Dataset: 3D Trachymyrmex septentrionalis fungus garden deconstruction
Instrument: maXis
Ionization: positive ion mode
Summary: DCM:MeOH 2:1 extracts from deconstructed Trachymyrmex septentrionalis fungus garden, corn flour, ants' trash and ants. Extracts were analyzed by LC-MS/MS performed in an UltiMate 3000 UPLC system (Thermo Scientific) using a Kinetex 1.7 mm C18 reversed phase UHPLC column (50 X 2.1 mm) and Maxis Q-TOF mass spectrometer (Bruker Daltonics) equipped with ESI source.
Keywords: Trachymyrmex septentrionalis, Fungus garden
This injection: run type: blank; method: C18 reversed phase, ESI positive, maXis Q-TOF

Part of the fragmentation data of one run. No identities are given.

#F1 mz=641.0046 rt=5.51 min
strong (>30%): 602.024
medium (5-30%): 158.963 159.973 202.105 268.908 275.165 306.827 366.756 382.178 479.190 508.077 520.059 536.970 582.010 582.039 603.041 638.003

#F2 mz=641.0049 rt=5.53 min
strong (>30%): 602.026
medium (5-30%): 240.233 256.149 283.102 355.028 368.074 444.908 514.157 550.966 582.016 583.328 589.001 603.031 621.174

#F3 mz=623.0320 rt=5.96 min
strong (>30%): 477.989 540.006 558.016 623.031
medium (5-30%): 269.937 289.943 291.938 329.958 331.953 351.958 393.969 413.977 415.973 455.986 457.982 475.992 478.989 541.009

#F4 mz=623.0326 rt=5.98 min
strong (>30%): 477.989 540.006 558.017 623.032
medium (5-30%): 287.945 289.943 290.927 331.953 351.959 393.969 413.976 415.972 455.986 457.982 475.991 541.007
weak (<5%): 291.936 353.955

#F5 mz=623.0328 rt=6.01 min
strong (>30%): 477.989 540.007 558.017 623.032
medium (5-30%): 269.939 289.945 331.955 351.958 393.970 395.965 413.977 415.972 455.989 457.982 475.992 478.988 541.008
weak (<5%): 333.949

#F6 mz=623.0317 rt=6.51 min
strong (>30%): 477.990 540.006 558.016 623.033
medium (5-30%): 287.947 289.944 331.953 351.962 393.971 413.977 415.973 455.990 457.985 475.994 541.009
weak (<5%): 291.938 353.954 478.990

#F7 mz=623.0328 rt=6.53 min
strong (>30%): 477.988 540.006 558.018 623.033
medium (5-30%): 289.942 331.955 351.959 393.971 395.966 413.976 415.971 455.986 457.984 475.994 541.006
weak (<5%): 353.950 373.964 478.988

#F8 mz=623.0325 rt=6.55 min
strong (>30%): 477.988 540.005 558.017 623.032
medium (5-30%): 289.943 291.939 329.960 331.953 351.958 353.955 393.969 395.967 413.978 415.971 455.986 457.983 475.993 541.009

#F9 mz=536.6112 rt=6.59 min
strong (>30%): 536.610
medium (5-30%): 184.081 282.330 284.329 285.336 304.081 325.218 347.129
weak (<5%): 109.103 133.079 139.078 250.860 353.966 477.307

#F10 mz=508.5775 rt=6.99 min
strong (>30%): 508.578
medium (5-30%): 256.300
weak (<5%): 109.104 121.101 176.065 189.007 230.870 282.311 284.332 315.002

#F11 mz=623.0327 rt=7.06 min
strong (>30%): 477.987 540.005 558.015 623.031
medium (5-30%): 289.942 329.958 331.953 333.947 351.959 393.971 413.975 415.972 455.985 457.985 475.991 478.980 541.007
weak (<5%): 353.956

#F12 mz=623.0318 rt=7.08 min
strong (>30%): 477.988 540.005 558.016 623.032
medium (5-30%): 289.944 291.938 329.958 331.953 351.957 353.956 393.970 413.976 415.972 455.988 457.981 475.993 478.987 541.007

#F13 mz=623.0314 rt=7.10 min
strong (>30%): 477.990 540.006 558.016 623.032
medium (5-30%): 269.937 289.941 331.953 333.948 351.958 353.955 373.964 393.970 413.976 415.970 455.987 457.980 475.993 541.008

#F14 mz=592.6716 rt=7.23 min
strong (>30%): 592.673
medium (5-30%): 139.015 158.971 184.040 184.069 299.269 303.157 312.854 339.192 417.164 450.270 590.659

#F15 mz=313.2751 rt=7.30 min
strong (>30%): 225.044 266.995 283.030 299.062
medium (5-30%): 207.034 227.043 228.044 247.012 248.991 265.018 266.957 268.002 268.998 281.053 284.029 285.021 300.063 301.055

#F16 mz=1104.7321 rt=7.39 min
strong (>30%): 680.660 682.636 683.637
medium (5-30%): 124.079 204.068 214.153 282.280 300.287 373.157 455.396 647.629 664.627 665.654 681.650 684.641 954.503 963.537 970.934

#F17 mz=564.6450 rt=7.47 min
strong (>30%): 564.641
weak (<5%): 167.101 196.870 266.282 282.273 282.312 311.330 312.352 328.869 333.199 453.790 562.617

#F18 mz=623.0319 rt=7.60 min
strong (>30%): 477.989 540.006 558.016 623.031
medium (5-30%): 289.942 290.928 331.953 351.959 353.958 373.965 393.970 413.977 415.972 455.987 457.983 475.995 541.011
weak (<5%): 395.965

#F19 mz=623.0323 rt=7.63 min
strong (>30%): 477.990 540.006 558.016 623.033
medium (5-30%): 269.935 287.947 289.944 331.953 351.961 353.957 393.972 395.967 413.975 415.972 455.987 457.987 475.993 541.006

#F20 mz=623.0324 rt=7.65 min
strong (>30%): 477.990 540.006 558.019 623.031
medium (5-30%): 269.938 287.946 289.942 331.955 351.960 353.951 393.971 413.977 415.973 455.987 457.983 475.992 478.986 541.012

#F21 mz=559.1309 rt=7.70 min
strong (>30%): 559.131
medium (5-30%): 223.063
weak (<5%): 224.066 225.042 226.048 227.042 285.003 286.007 287.011 299.062 300.063 301.061 302.060 303.064 355.072 356.065 357.068 358.070

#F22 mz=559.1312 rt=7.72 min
strong (>30%): 559.131
medium (5-30%): 225.044 301.058 357.071
weak (<5%): 185.099 223.064 224.063 226.048 227.036 228.038 283.048 286.020 287.007 288.001 299.063 305.023 306.012 358.068

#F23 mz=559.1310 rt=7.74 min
strong (>30%): 559.133
medium (5-30%): 123.122 186.092 223.060 225.046 226.052 227.047 243.005 299.061 303.047 357.056
weak (<5%): 147.116 169.048 209.033 237.016 519.013

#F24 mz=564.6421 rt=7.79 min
strong (>30%): 564.642
weak (<5%): 132.988 152.084 184.096 184.978 185.097 186.098 282.280 284.329 310.307 312.361 322.198 340.392 345.223 426.144 561.615 562.270 562.628

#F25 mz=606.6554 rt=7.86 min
strong (>30%): 606.654
medium (5-30%): 101.100 171.115 175.020 189.163 264.131 267.271 280.281 285.320 323.330 375.291 551.272 590.652 604.634

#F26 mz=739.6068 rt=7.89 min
strong (>30%): 381.298
medium (5-30%): 184.079 264.235 306.277 337.275 382.297 383.308 461.202 599.499 600.507 601.526 695.490
weak (<5%): 113.094 138.053 141.098 143.023 326.983 381.249

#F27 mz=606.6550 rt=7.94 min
strong (>30%): 606.651
medium (5-30%): 232.942 267.275 284.323 318.269 354.379 603.640 604.622 604.656
weak (<5%): 156.090 282.318 317.160 334.263 385.285 397.381

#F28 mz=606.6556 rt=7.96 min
strong (>30%): 606.651
medium (5-30%): 107.958 123.121 129.072 151.148 175.041 179.055 267.231 284.328 312.356 314.226 323.330 327.224 414.990 470.416 604.351
weak (<5%): 157.094

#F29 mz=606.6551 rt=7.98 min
strong (>30%): 606.654
weak (<5%): 97.103 177.000 184.197 191.022 216.922 230.090 267.263 268.274 456.215 465.289 552.651 559.495 569.052 604.639

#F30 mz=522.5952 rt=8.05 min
strong (>30%): 522.592
medium (5-30%): 159.079 184.889 267.270 284.328 296.335 520.540 520.584
weak (<5%): 97.103 98.106 165.162 183.114 212.235 243.166 256.201 272.316 344.230 386.198

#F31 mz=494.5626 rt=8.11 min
strong (>30%): 494.570
medium (5-30%): 111.117 117.073 171.119 185.955 224.972 246.862 268.302 284.330 492.255 492.550
weak (<5%): 165.092 234.991 310.311 381.289 435.221 478.229

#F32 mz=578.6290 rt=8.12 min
strong (>30%): 578.627
medium (5-30%): 108.091 167.117 189.086 189.158 198.130 199.986 256.296 261.220 270.310 285.007 303.305 322.212 326.382 338.261 562.630 576.499 576.629

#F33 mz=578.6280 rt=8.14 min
strong (>30%): 578.623
medium (5-30%): 107.971 109.103 240.240 267.274 268.295 270.318 283.273 290.964 295.276 324.363 326.329 327.198 354.368 393.980 541.470 575.502 576.640

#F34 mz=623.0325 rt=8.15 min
strong (>30%): 477.989 540.006 558.016 623.033
medium (5-30%): 289.944 290.928 331.953 351.961 373.965 393.971 413.976 415.972 455.987 457.984 475.993 478.984 541.011 559.018

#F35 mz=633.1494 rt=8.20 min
strong (>30%): 633.150
medium (5-30%): 301.060 357.067
weak (<5%): 223.064 224.065 225.051 226.046 227.039 285.008 286.009 287.009 299.062 300.060 302.054 355.066 356.070 358.065 361.027

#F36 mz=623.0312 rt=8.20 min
strong (>30%): 477.989 540.005 558.016 623.033
medium (5-30%): 289.944 331.952 333.947 351.959 393.972 413.974 415.972 455.985 457.983 475.994 541.010
weak (<5%): 245.934 291.936 620.709

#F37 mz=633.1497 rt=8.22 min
strong (>30%): 633.149
medium (5-30%): 223.063 225.051 285.009 286.009 287.009 299.061 301.059 355.067 356.072 357.071 358.069
weak (<5%): 167.056 224.063 227.043 300.058 359.030 361.023

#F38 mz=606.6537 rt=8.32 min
strong (>30%): 606.655
medium (5-30%): 323.332
weak (<5%): 226.111 252.866 253.009 268.270 282.276 296.315 305.045 352.407 353.162 590.653 604.521 604.629

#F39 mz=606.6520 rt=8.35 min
strong (>30%): 606.653
weak (<5%): 189.108 267.270 284.813 296.337 298.318 299.300 323.338 338.375 352.395 559.483 590.650 604.638

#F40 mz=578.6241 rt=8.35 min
strong (>30%): 578.629
medium (5-30%): 268.275 296.334 326.374 576.640 576.682
weak (<5%): 110.058 187.108 239.233 278.130 295.304 300.324 324.345 371.784 392.164 453.254 487.352 562.598

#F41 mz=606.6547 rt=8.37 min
strong (>30%): 606.656
medium (5-30%): 323.325 352.395
weak (<5%): 148.116 171.119 173.085 202.908 217.134 240.034 242.851 267.273 268.265 284.324 296.332 297.343 590.638 590.670 604.646

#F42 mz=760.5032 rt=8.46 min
strong (>30%): 184.075
medium (5-30%): 185.076 575.509 576.516
weak (<5%): 167.981 239.238 313.270 350.271 480.265 575.440 760.500

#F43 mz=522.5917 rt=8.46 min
strong (>30%): 299.062 522.598
medium (5-30%): 167.060 223.067 224.061 225.045 226.045 227.030 268.302 270.317 271.319 281.049 284.335 300.064 344.972 520.585
weak (<5%): 109.103 301.059

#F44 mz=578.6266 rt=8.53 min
strong (>30%): 578.627
medium (5-30%): 239.242 270.313 295.297 296.293 324.358 326.379 562.622 575.602 576.654
weak (<5%): 95.088 111.119 179.171 267.266 284.336 352.424 382.290 575.496

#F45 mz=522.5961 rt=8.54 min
strong (>30%): 522.593
medium (5-30%): 183.169 239.234 267.270 268.300 270.315 284.327 481.284 520.579
weak (<5%): 97.101 184.888 253.968 296.327 352.395 368.836 506.551 520.219 520.531

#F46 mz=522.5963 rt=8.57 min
strong (>30%): 522.594
medium (5-30%): 271.321 296.331 481.282 520.584
weak (<5%): 105.073 121.101 212.236 225.040 226.039 239.227 239.248 240.266 267.260 270.322 284.031 328.370 520.478

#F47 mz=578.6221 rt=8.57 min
strong (>30%): 578.631
medium (5-30%): 171.167 186.891 190.120 199.155 202.124 239.241 270.320 277.208 282.315 284.324 296.326 301.338 352.400 560.422 562.627 576.569 576.635

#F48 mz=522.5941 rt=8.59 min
strong (>30%): 522.592
medium (5-30%): 268.298 296.331 481.283 520.574
weak (<5%): 203.142 218.190 239.232 242.289 267.268 269.303 270.241 270.313 271.311 284.328 441.798 495.836 519.343

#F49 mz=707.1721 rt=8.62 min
strong (>30%): 707.170
medium (5-30%): 357.067
weak (<5%): 167.056 223.064 224.065 225.049 285.011 286.013 299.060 300.063 301.061 355.070 356.072 358.069 359.029 360.029 361.027 431.086

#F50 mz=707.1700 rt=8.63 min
strong (>30%): 707.169
medium (5-30%): 357.067
weak (<5%): 223.064 224.064 225.045 285.009 287.007 299.062 300.061 301.059 355.070 356.070 358.069 359.028 360.029 361.024 373.098 431.088

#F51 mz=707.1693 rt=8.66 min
strong (>30%): 707.168
medium (5-30%): 223.064 299.062 300.064 355.069 356.073 357.068 361.026
weak (<5%): 224.066 225.055 285.010 286.009 287.005 301.062 358.070 359.025 360.030 373.098

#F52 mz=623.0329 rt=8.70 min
strong (>30%): 477.988 540.006 558.015 623.031
medium (5-30%): 289.942 331.953 351.960 393.971 413.977 415.971 455.987 457.984 475.995 541.006 620.706
weak (<5%): 269.937 353.956 478.981

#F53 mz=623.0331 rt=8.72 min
strong (>30%): 477.988 540.006 558.016 623.032
medium (5-30%): 287.947 289.941 331.952 333.950 351.960 353.954 393.971 413.977 415.973 455.987 457.987 475.994 541.012 620.702

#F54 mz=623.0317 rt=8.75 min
strong (>30%): 477.990 540.007 558.016 623.033
medium (5-30%): 329.960 331.952 351.961 353.952 393.970 395.967 413.977 415.972 455.988 457.983 475.995 541.005 620.711
weak (<5%): 287.949

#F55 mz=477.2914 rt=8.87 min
strong (>30%): 253.041 309.104
medium (5-30%): 147.117 254.044 256.291 271.047 310.111 365.163 366.172
weak (<5%): 161.138 200.239 253.002 255.051 272.058 284.328 307.102 356.374 383.174

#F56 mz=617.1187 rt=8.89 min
strong (>30%): 617.119
medium (5-30%): 223.067 225.045 299.059 301.059 355.072
weak (<5%): 224.067 226.047 227.042 287.017 302.062 356.070 357.064 373.077 477.994 540.012 615.552 615.585

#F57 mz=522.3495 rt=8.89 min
strong (>30%): 268.300 296.330 481.282 520.577
medium (5-30%): 121.105 173.128 185.196 189.164 223.249 245.108 270.314 272.295 284.298 347.175 348.178 520.275 520.373 520.497

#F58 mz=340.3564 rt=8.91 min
strong (>30%): 340.356
medium (5-30%): 95.091 102.070 111.087 128.109 135.121 148.939 150.134 182.189 186.184 203.050 212.992 214.217 240.218 281.145 324.360

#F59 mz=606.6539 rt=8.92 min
strong (>30%): 606.655
weak (<5%): 109.105 123.116 181.076 262.878 267.275 282.277 284.334 296.328 298.305 323.331 326.377 352.399 371.161 549.611 590.653 604.633 604.672

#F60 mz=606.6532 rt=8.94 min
strong (>30%): 606.653
medium (5-30%): 296.331 323.329 352.391
weak (<5%): 107.090 132.096 141.096 151.151 267.259 284.301 284.335 326.375 356.385 421.185 561.480 590.671 604.630 604.681
